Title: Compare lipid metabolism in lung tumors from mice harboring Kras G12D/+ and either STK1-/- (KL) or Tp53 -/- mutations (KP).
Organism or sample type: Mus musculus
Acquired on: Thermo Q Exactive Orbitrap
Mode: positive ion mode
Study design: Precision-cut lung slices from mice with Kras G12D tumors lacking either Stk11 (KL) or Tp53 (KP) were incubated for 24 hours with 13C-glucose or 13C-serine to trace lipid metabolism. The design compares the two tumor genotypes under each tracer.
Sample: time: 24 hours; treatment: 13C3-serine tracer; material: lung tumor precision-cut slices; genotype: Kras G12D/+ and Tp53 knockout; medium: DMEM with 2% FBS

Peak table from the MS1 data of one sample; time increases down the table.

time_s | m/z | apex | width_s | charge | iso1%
706 | 782.722 | 1.0e6 | 4 | - | -
706 | 727.575 | 7.8e5 | 4 | - | -
706 | 732.027 | 7.6e5 | 3 | - | -
707 | 905.817 | 1.4e6 | 8 | - | -
708 | 901.804 | 5.2e6 | 6 | 1 | 37
708 | 840.574 | 3.5e6 | 7 | - | -
708 | 822.600 | 3.0e6 | 5 | 1 | 53
708 | 746.511 | 1.6e6 | 10 | 1 | 47
708 | 815.685 | 1.1e6 | 7 | - | -
708 | 549.487 | 1.6e6 | 7 | - | -
708 | 763.602 | 1.1e6 | 3 | - | -
708 | 702.542 | 9.4e5 | 4 | - | -
708 | 818.570 | 7.5e5 | 3 | - | -
709 | 770.569 | 4.3e6 | 7 | - | -
709 | 767.578 | 2.3e6 | 5 | 1 | 40
709 | 704.559 | 1.2e6 | 5 | - | -
709 | 950.816 | 1.2e6 | 7 | - | -
709 | 550.490 | 9.7e5 | 5 | - | -
709 | 738.659 | 9.5e5 | 4 | - | -
709 | 1562.112 | 7.1e5 | 5 | - | -
709 | 1512.099 | 3.9e6 | 4 | 1 | 82
709 | 741.670 | 1.5e6 | 7 | - | -
709 | 847.757 | 1.2e6 | 5 | - | -
709 | 769.556 | 1.2e6 | 4 | - | -
709 | 844.587 | 1.2e6 | 8 | - | -
709 | 762.600 | 9.3e5 | 6 | - | -
709 | 816.688 | 9.2e5 | 4 | - | -
709 | 551.503 | 6.9e5 | 5 | - | -
709 | 837.521 | 6.5e5 | 3 | - | -
710 | 1596.119 | 1.3e6 | 4 | 1 | 94
710 | 747.601 | 1.1e6 | 5 | - | -
710 | 657.235 | 8.7e5 | 3 | - | -
710 | 743.577 | 8.6e5 | 4 | - | -
710 | 1496.066 | 5.6e6 | 4 | 1 | 78
710 | 841.577 | 2.2e6 | 6 | - | -
710 | 814.574 | 8.3e5 | 3 | - | -
710 | 1555.077 | 8.2e5 | 4 | - | -
710 | 586.438 | 5.9e5 | 3 | - | -
711 | 843.583 | 1.9e6 | 7 | - | -
711 | 815.559 | 1.3e6 | 5 | - | -
